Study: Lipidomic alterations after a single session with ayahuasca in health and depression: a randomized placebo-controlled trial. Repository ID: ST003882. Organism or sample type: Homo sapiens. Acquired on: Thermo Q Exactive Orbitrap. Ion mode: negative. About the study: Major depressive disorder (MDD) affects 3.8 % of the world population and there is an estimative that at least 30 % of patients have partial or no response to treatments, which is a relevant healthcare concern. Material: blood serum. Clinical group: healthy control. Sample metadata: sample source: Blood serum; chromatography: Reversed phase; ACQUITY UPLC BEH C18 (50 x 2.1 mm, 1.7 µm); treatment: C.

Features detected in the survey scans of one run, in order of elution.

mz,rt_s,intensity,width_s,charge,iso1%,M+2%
261.134,712,3.0e5,88,-,-,-
501.307,712,2.3e5,33,-,-,-
167.071,712,1.9e5,9,-,-,-
549.525,713,3.5e5,82,-,-,-
401.254,713,3.3e5,72,-,-,-
471.260,713,3.0e5,5,-,-,-
357.156,713,2.9e5,62,-,-,-
501.270,713,2.3e5,11,-,-,-
413.254,713,2.1e5,7,-,-,-
111.045,713,2.1e5,7,-,-,-
166.087,713,1.9e5,5,-,-,-
459.260,713,4.6e5,64,-,-,-
371.207,713,4.4e5,104,-,-,-
257.176,713,4.0e5,25,-,-,-
227.093,713,3.8e5,116,-,-,-
495.225,713,2.1e5,6,-,-,-
141.092,713,1.8e5,5,-,-,-
473.277,714,4.2e5,21,-,-,-
345.192,714,4.1e5,60,-,-,-
503.286,714,4.0e5,78,-,-,-
419.228,714,3.7e5,41,-,-,-
475.255,714,3.6e5,91,-,-,-
269.139,714,3.2e5,104,-,-,-
282.252,714,2.4e5,13,-,-,-
195.103,714,2.3e5,12,-,-,-
243.196,714,2.3e5,18,-,-,-
277.129,714,2.0e5,7,-,-,-
429.249,715,4.1e5,66,-,-,-
125.097,715,3.3e5,70,-,-,-
491.249,715,3.1e5,6,-,-,-
283.118,715,2.9e5,56,-,-,-
341.306,715,2.7e5,18,-,-,-
255.160,715,2.5e5,51,-,-,-
165.067,715,2.4e5,49,-,-,-
221.155,715,1.9e5,11,-,-,-
399.275,715,1.9e5,7,-,-,-
507.478,715,4.0e5,75,-,-,-
389.218,715,3.9e5,89,-,-,-
192.139,715,3.8e5,120,-,-,-
283.155,715,3.8e5,100,-,-,-
489.270,715,3.6e5,93,-,-,-
401.181,715,3.1e5,88,-,-,-
387.275,715,2.4e5,17,-,-,-
329.197,715,2.3e5,6,-,-,-
337.142,715,2.2e5,6,-,-,-
517.265,715,2.2e5,9,-,-,-
424.388,715,2.0e5,6,-,-,-
684.597,716,4.5e5,90,-,-,-
270.252,716,4.1e5,32,-,-,-
215.129,716,4.1e5,101,-,-,-
387.166,716,4.0e5,93,-,-,-
139.076,716,3.3e5,59,-,-,-
357.228,716,3.1e5,65,-,-,-
144.111,716,2.5e5,5,-,-,-
323.091,716,1.9e5,5,-,-,-
256.200,717,3.7e5,41,-,-,-
173.082,717,3.6e5,134,-,-,-
433.244,717,3.3e5,85,-,-,-
311.223,717,2.9e5,85,-,-,-
321.155,717,2.7e5,77,-,-,-
101.061,717,2.2e5,34,-,-,-
436.182,717,1.8e5,19,-,-,-
455.265,717,1.7e5,8,-,-,-
379.198,718,3.3e5,48,-,-,-
325.201,718,3.0e5,101,-,-,-
137.061,718,2.7e5,26,-,-,-
325.142,718,2.2e5,12,-,-,-
131.071,718,1.8e5,9,-,-,-
122.033,718,1.8e5,7,-,-,-
313.129,718,3.4e5,95,-,-,-
296.065,718,3.3e5,64,-,-,-
385.260,718,2.8e5,51,-,-,-
297.134,718,2.8e5,14,-,-,-
533.296,718,2.5e5,4,-,-,-
409.332,718,2.5e5,12,-,-,-
483.173,718,2.1e5,9,-,-,-
295.095,719,2.5e5,15,-,-,-
353.173,719,2.4e5,20,-,-,-
313.202,719,2.1e5,6,-,-,-
447.035,719,2.0e5,4,-,-,-
341.206,719,1.9e5,6,-,-,-
341.233,720,4.2e5,79,-,-,-
257.212,720,4.2e5,54,-,-,-
352.213,720,3.0e5,24,-,-,-
495.442,720,2.7e5,35,-,-,-
439.379,720,2.2e5,17,-,-,-
271.155,721,3.2e5,95,-,-,-
531.317,721,2.5e5,69,-,-,-
445.208,721,2.5e5,69,-,-,-
383.317,721,2.4e5,28,-,-,-
281.139,721,1.9e5,15,-,-,-
298.247,721,4.5e5,65,-,-,-
195.103,721,2.8e5,5,-,-,-
409.405,721,2.8e5,36,-,-,-
343.140,721,2.4e5,27,-,-,-
369.191,721,2.4e5,10,-,-,-
381.168,721,2.3e5,18,-,-,-
117.056,721,2.2e5,9,-,-,-
145.087,721,2.0e5,12,-,-,-
491.286,721,2.0e5,12,-,-,-
341.270,722,3.8e5,101,-,-,-
373.223,722,3.5e5,62,-,-,-
473.239,722,3.5e5,85,-,-,-
271.192,722,3.4e5,84,-,-,-
385.223,722,3.0e5,51,-,-,-
166.087,722,2.9e5,42,-,-,-
561.327,722,2.9e5,70,-,-,-
197.963,722,2.9e5,51,-,-,-
341.160,722,2.8e5,56,-,-,-
435.223,722,2.6e5,4,-,-,-
431.265,722,2.5e5,19,-,-,-
126.905,722,2.0e5,9,-,-,-
353.270,722,2.0e5,7,-,-,-
111.045,722,1.8e5,4,-,-,-
363.166,722,1.8e5,10,-,-,-
411.348,723,4.6e5,60,-,-,-
417.322,723,4.5e5,72,-,-,-
285.271,723,4.4e5,72,-,-,-
415.197,723,4.1e5,60,-,-,-
333.192,723,3.4e5,85,-,-,-
359.244,723,3.4e5,36,-,-,-
509.354,723,2.9e5,41,-,-,-
392.156,723,2.7e5,34,-,-,-
543.317,723,2.5e5,6,-,-,-
197.082,723,2.1e5,4,-,-,-
395.166,723,1.9e5,28,-,-,-
438.198,723,1.7e5,6,-,-,-
201.150,723,1.7e5,4,-,-,-
363.203,723,4.6e5,81,-,-,-
366.271,723,4.3e5,125,-,-,-
215.165,723,3.5e5,102,-,-,-
397.332,723,3.2e5,69,-,-,-
320.110,723,3.1e5,25,-,-,-
353.306,723,2.5e5,20,-,-,-
519.149,723,2.4e5,8,-,-,-
515.322,723,2.2e5,8,-,-,-
269.103,723,2.1e5,9,-,-,-
365.236,723,1.9e5,4,-,-,-
287.114,724,4.5e5,97,-,-,-
200.174,724,3.4e5,69,-,-,-
531.281,724,2.9e5,24,-,-,-
369.264,724,2.1e5,12,-,-,-
241.181,725,3.6e5,100,-,-,-
403.270,725,3.2e5,82,-,-,-
340.294,725,3.0e5,80,-,-,-
347.207,725,2.5e5,41,-,-,-
345.228,726,4.1e5,77,-,-,-
241.072,726,3.0e5,17,-,-,-
329.197,726,2.8e5,13,-,-,-
477.270,726,2.6e5,24,-,-,-
355.249,726,2.1e5,9,-,-,-
285.171,726,4.1e5,30,-,-,-
329.233,726,3.7e5,85,-,-,-
411.179,726,2.8e5,41,-,-,-
214.153,726,2.7e5,90,-,-,-
297.170,726,2.6e5,24,-,-,-
355.176,726,2.4e5,48,-,-,-
355.212,726,2.3e5,16,-,-,-
328.257,726,1.9e5,6,-,-,-
453.395,727,4.3e5,28,-,-,-
403.234,727,4.1e5,80,-,-,-
670.574,727,4.1e5,9,-,-,-
591.281,727,3.8e5,8,-,-,-
367.285,727,3.8e5,70,-,-,-
450.198,727,3.4e5,19,-,-,-
269.176,727,3.3e5,98,-,-,-
427.306,727,2.5e5,7,-,-,-
487.291,727,2.4e5,9,-,-,-
297.207,727,2.4e5,12,-,-,-
508.240,727,2.4e5,8,-,-,-
467.205,727,2.3e5,14,-,-,-
339.158,727,2.3e5,6,-,-,-
489.191,727,2.3e5,17,-,-,-
591.572,727,2.0e5,9,-,-,-
381.132,727,2.0e5,10,-,-,-
385.296,727,1.6e5,7,-,-,-
433.208,728,4.6e5,54,-,-,-
359.208,728,4.5e5,62,-,-,-
405.213,728,4.2e5,70,-,-,-
187.134,728,3.6e5,28,-,-,-
391.197,728,3.3e5,67,-,-,-
311.150,728,2.9e5,80,-,-,-
523.256,728,2.8e5,17,-,-,-
135.045,728,2.5e5,39,-,-,-
131.071,728,2.2e5,11,-,-,-
419.240,728,2.1e5,7,-,-,-
413.254,728,2.1e5,7,-,-,-
236.105,728,1.9e5,7,-,-,-
323.169,728,1.9e5,7,-,-,-
217.014,729,3.2e5,10,-,-,-
443.228,729,2.8e5,64,-,-,-
255.088,729,2.7e5,33,-,-,-
197.082,729,2.6e5,18,-,-,-
327.218,729,2.6e5,72,-,-,-
351.220,729,2.5e5,17,-,-,-
282.252,729,2.4e5,8,-,-,-
369.192,729,2.4e5,20,-,-,-
325.142,729,2.2e5,5,-,-,-
429.213,729,3.9e5,74,-,-,-
172.142,729,3.3e5,97,-,-,-
